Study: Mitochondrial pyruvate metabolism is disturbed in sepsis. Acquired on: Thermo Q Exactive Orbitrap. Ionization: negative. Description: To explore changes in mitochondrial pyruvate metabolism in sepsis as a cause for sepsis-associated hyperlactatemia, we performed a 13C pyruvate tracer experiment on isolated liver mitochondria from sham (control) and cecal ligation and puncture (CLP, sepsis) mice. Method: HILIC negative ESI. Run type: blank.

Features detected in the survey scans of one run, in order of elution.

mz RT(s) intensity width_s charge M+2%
651.604 1912 1.0e6 9 1 -
445.319 1912 7.7e5 19 - -
611.537 1912 6.9e5 11 1 -
114.934 1912 5.9e5 69 - -
703.600 1912 5.8e5 16 - -
435.295 1912 4.7e5 14 - -
483.416 1912 4.5e5 19 - -
435.316 1912 3.5e5 56 - -
401.337 1912 3.2e5 19 - -
355.294 1913 4.3e6 14 1 -
337.234 1913 2.6e6 17 1 -
533.455 1913 1.6e6 14 1 -
128.950 1913 1.3e6 182 - -
660.550 1913 6.1e5 13 - -
560.311 1913 4.0e5 22 - -
484.330 1913 3.4e5 10 - -
315.252 1913 2.1e6 14 1 -
301.237 1913 1.3e6 14 1 -
417.284 1913 9.2e5 14 - -
653.583 1913 6.0e5 13 - -
223.028 1913 4.4e5 11 - -
339.325 1913 3.5e5 22 - -
427.317 1913 3.4e5 19 - -
252.160 1913 3.1e5 54 - -
601.523 1914 5.9e6 17 - -
116.921 1914 5.5e6 237 - -
132.923 1914 4.7e6 256 - -
702.596 1914 2.6e6 17 - -
779.570 1914 1.5e6 17 1 -
368.246 1914 8.4e5 33 - -
504.393 1914 5.2e5 20 - -
1015.807 1914 4.3e5 14 - -
554.491 1914 3.4e5 21 - -
793.585 1914 3.3e5 10 - -
381.258 1914 1.8e6 40 - -
513.480 1914 1.4e6 11 - -
239.059 1914 1.1e6 13 - -
85.030 1914 9.8e5 22 - -
291.208 1914 8.2e5 13 - -
546.477 1914 6.3e5 23 - -
288.229 1914 5.4e5 14 - -
313.077 1914 4.9e5 11 - -
894.657 1914 3.6e5 17 - -
414.357 1915 9.8e5 14 1 -
413.374 1915 4.6e5 19 - -
255.239 1916 4.4e6 12 1 -
365.235 1916 1.7e6 15 - -
589.504 1916 4.8e5 14 - -
447.335 1916 4.0e5 18 - -
117.925 1916 4.7e5 67 - -
665.583 1916 4.1e5 10 - -
1014.804 1917 5.4e5 17 - -
766.739 1917 4.5e5 13 - -
701.593 1917 5.4e6 16 - -
255.227 1917 4.7e6 9 1 -
559.308 1917 1.3e6 37 - -
530.373 1917 4.8e5 17 - -
367.242 1918 4.7e6 37 - -
481.330 1918 2.7e6 37 - -
602.527 1918 2.4e6 17 1 -
369.239 1918 1.6e6 33 - -
351.219 1918 1.4e6 15 1 -
98.939 1918 8.8e5 151 - -
383.255 1918 8.3e5 32 - -
394.262 1918 6.4e5 39 - -
215.032 1918 5.9e5 19 - -
571.525 1918 5.9e5 45 - -
561.305 1918 5.3e5 21 - -
147.030 1918 5.2e5 41 - -
631.347 1918 4.5e5 16 - -
382.262 1918 4.2e5 34 - -
312.297 1918 4.1e5 22 - -
366.238 1918 3.6e5 13 - -
659.547 1918 1.3e6 16 - -
132.943 1918 8.4e5 160 - -
440.348 1918 6.4e5 14 - -
528.438 1918 3.8e5 78 - -
462.346 1918 3.6e5 11 - -
455.421 1919 1.6e6 17 1 -
212.080 1919 5.7e5 22 - -
429.324 1919 3.7e5 25 - -
173.937 1919 3.3e5 250 - -
255.241 1920 3.3e6 12 1 -
486.391 1920 8.2e5 25 - -
255.340 1920 4.5e5 6 - -
511.448 1920 3.2e5 44 - -
426.369 1920 3.2e5 24 - -
572.456 1920 3.9e5 19 - -
439.283 1921 7.1e5 35 - -
378.274 1921 4.0e5 218 - -
792.718 1921 3.6e5 13 - -
573.324 1921 3.2e5 30 - -
131.947 1921 3.1e5 159 - -
212.070 1921 7.3e5 76 - -
396.311 1921 4.7e5 18 - -
425.337 1922 2.3e6 15 1 -
558.420 1922 7.5e5 191 - -
572.436 1922 5.1e5 76 - -
407.310 1922 4.1e5 7 - -
97.931 1922 3.3e5 20 - -
257.239 1922 6.6e6 7 - -
99.926 1922 4.6e6 235 - -
131.944 1922 3.2e6 242 1 -
113.926 1922 2.5e6 183 - -
101.934 1922 2.0e6 181 - -
117.919 1922 1.5e6 166 - -
110.976 1922 1.4e6 281 - -
102.932 1922 5.6e5 60 - -
203.056 1922 3.2e5 78 - -
500.406 1922 3.2e5 25 - -
439.317 1923 1.6e6 15 1 -
568.506 1924 9.6e5 11 1 -
328.284 1924 5.7e5 15 - -
509.432 1924 3.5e5 30 - -
167.071 1924 3.1e5 18 - -
393.294 1924 7.8e5 18 - -
449.314 1924 4.7e5 14 - -
552.474 1924 3.4e5 12 - -
326.268 1925 1.6e6 13 1 -
481.401 1925 1.1e6 17 1 -
495.452 1925 4.0e5 11 - -
417.324 1925 7.3e5 14 - -
407.309 1925 3.3e5 12 - -
570.522 1926 1.3e6 91 - -
441.369 1926 1.2e6 19 - -
346.284 1926 1.2e6 2 - -
393.293 1926 8.5e5 4 - -
473.359 1926 7.6e5 19 - -
492.380 1928 4.6e5 26 - -
382.350 1928 3.2e5 17 - -
419.282 1929 5.4e5 76 - -
381.347 1930 1.2e6 18 - -
100.926 1930 5.5e5 148 - -
392.290 1930 8.7e6 263 1 -
596.501 1930 1.0e6 108 - -
85.029 1930 9.2e5 9 - -
433.298 1930 4.7e5 79 - -
468.417 1930 4.1e5 20 - -
449.374 1930 3.2e5 14 - -
281.247 1931 1.2e7 15 1 2
613.523 1931 5.8e5 14 - -
539.370 1932 7.8e5 18 - -
427.353 1932 5.4e5 32 - -
337.321 1932 4.6e6 14 - -
499.330 1932 1.5e6 18 - -
501.327 1932 4.8e5 17 - -
373.298 1932 4.4e5 13 - -
673.509 1932 3.2e5 48 - -
283.263 1933 4.4e6 18 1 -
523.375 1933 1.8e6 20 1 -
393.284 1933 1.5e6 255 - -
456.416 1933 4.4e5 25 - -
442.372 1933 3.6e5 35 - -
338.324 1934 1.0e6 14 - -
500.334 1934 4.9e5 17 - -
558.402 1934 6.3e5 14 - -
147.030 1934 4.7e5 17 - -
321.253 1934 4.2e5 17 - -
532.385 1935 6.9e5 15 - -
401.337 1936 1.0e6 47 1 -
85.029 1936 7.6e5 5 - -
451.426 1936 5.8e5 29 1 -
314.269 1936 4.5e5 11 - -
483.281 1936 4.4e5 90 - -
583.353 1937 3.6e6 124 - -
393.293 1937 8.2e5 5 - -
161.046 1937 1.3e7 10 - -
75.009 1937 2.0e6 25 - -
419.318 1937 8.2e5 233 - -
397.342 1937 6.6e5 20 - -
597.505 1937 4.0e5 71 - -
508.375 1938 3.4e5 192 - -
584.355 1939 1.2e6 117 - -
393.347 1940 3.2e6 16 1 -
393.293 1940 7.0e5 4 - -
531.474 1940 5.4e5 20 - -
212.080 1940 4.8e5 13 - -
331.266 1941 1.0e7 210 1 -
108.996 1941 2.7e6 298 - -
346.285 1941 1.9e6 15 - -
453.369 1941 1.2e6 46 1 -
85.029 1941 8.5e5 3 - -
523.331 1941 8.0e5 70 - -
655.392 1941 6.0e5 142 1 -
585.349 1941 3.7e5 44 - -
265.228 1941 3.5e5 21 - -
447.442 1941 3.2e5 22 - -
507.380 1941 8.0e5 192 - -
394.287 1941 3.6e5 153 - -
332.265 1941 3.5e5 82 - -
568.506 1943 1.2e6 13 1 -
422.337 1943 3.3e5 14 - -
393.293 1943 6.2e5 7 - -
407.309 1943 4.0e5 10 - -
333.263 1943 3.7e5 161 - -
492.417 1943 3.5e5 18 - -
85.029 1946 8.5e5 7 - -
417.332 1946 7.9e5 16 1 -
250.144 1946 5.1e5 24 - -
346.285 1948 1.6e6 9 - -
